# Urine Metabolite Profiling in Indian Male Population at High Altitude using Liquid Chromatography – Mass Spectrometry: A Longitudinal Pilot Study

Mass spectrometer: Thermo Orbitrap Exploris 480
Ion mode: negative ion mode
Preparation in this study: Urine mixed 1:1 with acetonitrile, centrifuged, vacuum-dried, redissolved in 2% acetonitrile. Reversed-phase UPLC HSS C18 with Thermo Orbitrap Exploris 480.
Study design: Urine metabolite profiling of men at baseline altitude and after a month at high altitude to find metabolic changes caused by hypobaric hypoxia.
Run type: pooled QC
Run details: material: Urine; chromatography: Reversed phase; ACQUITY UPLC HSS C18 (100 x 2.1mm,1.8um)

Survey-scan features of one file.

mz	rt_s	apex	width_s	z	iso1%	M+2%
386.1266	391	6.8e6	6	-	-	-
346.1316	391	5.0e6	7	-	-	-
474.2515	391	4.8e6	4	-	-	-
127.0762	391	4.0e6	5	-	-	-
403.1054	391	3.5e6	8	-	-	-
679.2060	391	2.7e6	4	-	-	-
315.1439	391	2.2e6	16	-	-	-
369.0814	392	1.7e7	4	-	-	-
285.1334	392	1.4e7	8	1	18	-
303.0977	392	1.3e7	4	-	-	-
637.2152	392	1.0e7	6	1	26	-
453.1750	392	6.4e6	5	-	-	-
390.1578	392	6.1e6	6	-	-	-
383.0970	392	4.1e6	16	-	-	-
588.2469	392	3.6e6	4	-	-	-
284.0621	392	3.1e6	6	-	-	-
351.1071	392	2.7e6	10	-	-	-
374.1888	392	2.3e6	28	-	-	-
471.1679	392	2.2e6	4	-	-	-
585.1265	393	1.4e7	7	1	28	-
615.1369	393	1.4e7	7	1	33	-
369.1177	393	1.3e7	4	1	26	-
695.2024	393	7.8e6	4	-	-	-
413.1075	393	6.5e6	5	-	-	-
167.0708	393	5.3e6	5	-	-	-
394.1527	393	5.2e6	6	-	-	-
394.0952	393	5.1e6	5	-	-	-
439.1053	393	4.2e6	5	-	-	-
208.0608	393	3.1e6	5	-	-	-
303.0899	393	2.9e6	6	-	-	-
344.1161	393	2.7e6	18	-	-	-
665.1908	393	2.3e6	6	-	-	-
241.0167	393	2.2e6	6	-	-	-
303.1075	394	9.2e6	6	-	-	-
477.1758	394	8.9e6	6	-	-	-
313.1647	394	8.7e6	12	-	-	-
332.1163	394	8.4e6	17	-	-	-
107.0501	394	8.3e6	6	-	-	-
334.1319	394	7.2e6	5	-	-	-
392.1814	394	4.2e6	6	-	-	-
258.1338	394	4.1e6	11	-	-	-
551.2117	394	3.7e6	4	-	-	-
329.1595	394	3.3e6	22	-	-	-
723.3059	394	2.8e6	5	-	-	-
493.2275	394	2.5e6	8	-	-	-
329.1232	395	1.9e7	5	1	22	-
385.1854	395	1.7e7	4	1	29	-
397.1126	395	1.7e7	11	-	-	-
269.1386	395	1.2e7	8	-	-	-
447.2219	395	1.2e7	12	1	24	-
167.0344	395	8.7e6	4	-	-	-
279.0534	395	7.4e6	5	-	-	-
464.1037	395	5.7e6	5	-	-	-
633.1956	395	5.5e6	8	1	28	-
384.1109	395	5.3e6	5	-	-	-
362.1629	395	5.3e6	7	-	-	-
309.1007	395	3.7e6	6	-	-	-
162.0225	395	3.7e6	7	-	-	-
306.9941	395	3.5e6	4	-	-	-
320.1164	395	3.2e6	13	-	-	-
279.1228	395	3.1e6	15	-	-	-
375.1112	395	3.0e6	4	-	-	-
380.1735	395	2.9e6	12	-	-	-
415.0326	396	1.7e7	7	1	15	-
387.2010	396	1.5e7	6	1	22	-
407.1908	396	1.3e7	5	1	21	-
271.1542	396	1.2e7	6	-	-	-
359.1698	396	1.1e7	21	-	-	-
419.1545	396	8.6e6	6	-	-	-
295.0813	396	6.5e6	4	-	-	-
571.1836	396	6.3e6	4	-	-	-
370.1317	396	6.2e6	6	1	39	-
229.1073	396	5.4e6	10	-	-	-
251.0123	396	4.5e6	5	-	-	-
234.9732	396	4.5e6	6	-	-	-
245.1022	396	3.5e6	9	-	-	-
745.3270	396	3.1e6	4	-	-	-
193.0499	396	2.7e6	6	-	-	-
391.1960	396	2.6e6	22	-	-	-
149.0604	396	2.3e6	6	-	-	-
195.1019	396	2.3e6	7	-	-	-
153.0917	397	1.8e7	5	-	-	-
121.0293	397	1.7e7	5	-	-	-
387.1106	397	1.0e7	6	-	-	-
485.1471	397	7.0e6	7	-	-	-
387.1283	397	5.3e6	14	-	-	-
348.1474	397	4.4e6	7	-	-	-
407.1367	397	4.1e6	8	-	-	-
555.2428	397	4.1e6	4	-	-	-
489.1962	397	4.0e6	10	-	-	-
297.0065	397	3.7e6	5	-	-	-
369.1540	397	3.4e6	15	-	-	-
277.1072	397	3.3e6	4	-	-	-
317.1960	397	2.9e6	15	-	-	-
196.0972	397	2.9e6	4	-	-	-
315.1803	397	2.8e6	16	-	-	-
425.0900	397	2.3e6	4	-	-	-
229.0168	398	1.7e7	10	-	-	-
296.0952	398	1.7e7	5	1	18	-
141.0917	398	1.7e7	8	-	-	-
229.1437	398	1.0e7	5	-	-	-
499.2168	398	1.0e7	5	-	-	-
333.1544	398	9.8e6	8	-	-	-
405.0482	398	9.7e6	8	1	23	-
399.1645	398	8.3e6	11	-	-	-
299.1126	398	7.6e6	4	-	-	-
529.2273	398	6.6e6	5	-	-	-
239.0916	398	5.2e6	11	-	-	-
216.1234	398	4.4e6	5	-	-	-
471.1491	398	4.3e6	6	-	-	-
310.0744	398	4.2e6	5	-	-	-
384.0746	398	4.2e6	6	-	-	-
235.1002	398	3.8e6	5	-	-	-
409.1701	398	3.5e6	4	-	-	-
523.1474	398	3.3e6	4	-	-	-
393.2117	398	3.0e6	11	-	-	-
343.1207	398	3.0e6	4	-	-	-
461.1649	398	2.8e6	9	-	-	-
330.1912	398	2.7e6	4	-	-	-
843.3263	398	2.6e6	8	-	-	-
463.1805	398	2.2e6	9	-	-	-
289.1647	399	1.9e7	4	-	-	-
231.1230	399	1.7e7	6	-	-	-
414.1941	399	1.3e7	4	1	28	-
175.0970	399	1.2e7	5	-	-	-
493.1004	399	8.1e6	6	-	-	-
496.1809	399	7.9e6	5	-	-	-
317.1132	399	7.2e6	5	-	-	-
413.1439	399	6.3e6	5	-	-	-
647.1633	399	6.1e6	4	-	-	-
308.1527	399	5.8e6	4	-	-	-
281.1385	399	5.7e6	10	-	-	-
282.9908	399	5.0e6	5	-	-	-
602.2081	399	4.9e6	4	-	-	-
903.3471	399	4.7e6	4	-	-	-
899.3157	399	4.3e6	4	-	-	-
239.1280	399	4.1e6	4	-	-	-
891.3474	399	4.0e6	8	-	-	-
489.1385	399	3.9e6	14	-	-	-
889.3683	399	3.8e6	6	-	-	-
360.1474	399	3.6e6	7	-	-	-
271.0272	399	3.1e6	7	-	-	-
184.0973	399	2.6e6	4	-	-	-
331.1751	399	2.4e6	5	-	-	-
151.0760	399	2.2e6	16	-	-	-
325.0919	400	1.8e7	5	-	-	-
571.1474	400	1.5e7	5	1	25	-
273.0066	400	8.1e6	6	-	-	-
331.1388	400	6.7e6	6	-	-	-
388.1420	400	4.6e6	7	-	-	-
151.0396	400	4.3e6	9	-	-	-
465.1960	400	3.6e6	6	-	-	-
250.9680	400	3.5e6	5	-	-	-
517.2272	400	3.0e6	26	-	-	-
821.3057	400	2.7e6	8	-	-	-
787.3006	400	2.6e6	4	-	-	-
803.3318	400	2.4e6	19	-	-	-
287.1490	401	1.8e7	5	-	-	-
361.1855	401	1.5e7	24	1	23	-
349.1855	401	1.4e7	13	1	17	-
142.0658	401	1.4e7	4	-	-	-
491.2113	401	7.7e6	5	-	-	-
256.1182	401	7.0e6	5	-	-	-
275.0586	401	6.2e6	5	-	-	-
397.1489	401	5.6e6	6	-	-	-
771.3056	401	5.6e6	4	-	-	-
281.0228	401	5.1e6	5	-	-	-
217.1438	401	4.8e6	9	-	-	-
189.1126	401	4.3e6	10	-	-	-
280.1181	401	3.8e6	7	-	-	-
311.1489	401	3.8e6	8	-	-	-
398.1159	401	3.6e6	10	-	-	-
405.2114	401	3.4e6	17	-	-	-
367.1384	401	3.0e6	9	-	-	-
829.3472	401	2.7e6	4	-	-	-
801.3158	401	2.5e6	20	-	-	-
399.1466	401	2.4e6	4	-	-	-
829.3107	401	2.3e6	7	-	-	-
247.1542	402	1.7e7	11	1	16	-
589.2384	402	1.7e7	4	-	-	-
160.0762	402	1.3e7	4	-	-	-
168.0449	402	9.9e6	4	-	-	-
390.1577	402	7.2e6	7	-	-	-
925.3316	402	4.9e6	4	-	-	-
311.1125	402	4.2e6	6	-	-	-
473.1648	402	4.1e6	6	-	-	-
376.1785	402	3.3e6	6	-	-	-
789.3526	402	3.2e6	11	-	-	-
547.2743	402	3.1e6	8	-	-	-
365.1228	402	2.9e6	6	-	-	-
807.3627	402	2.4e6	10	-	-	-
827.3315	402	2.3e6	8	-	-	-
275.0221	402	2.3e6	17	-	-	-
327.1438	402	2.2e6	7	-	-	-
373.1490	403	1.8e7	10	1	23	-
549.1960	403	1.6e7	4	-	-	-
315.0976	403	1.2e7	4	-	-	-
785.3214	403	8.7e6	5	-	-	-
257.1022	403	7.5e6	5	-	-	-
879.3264	403	6.8e6	4	-	-	-
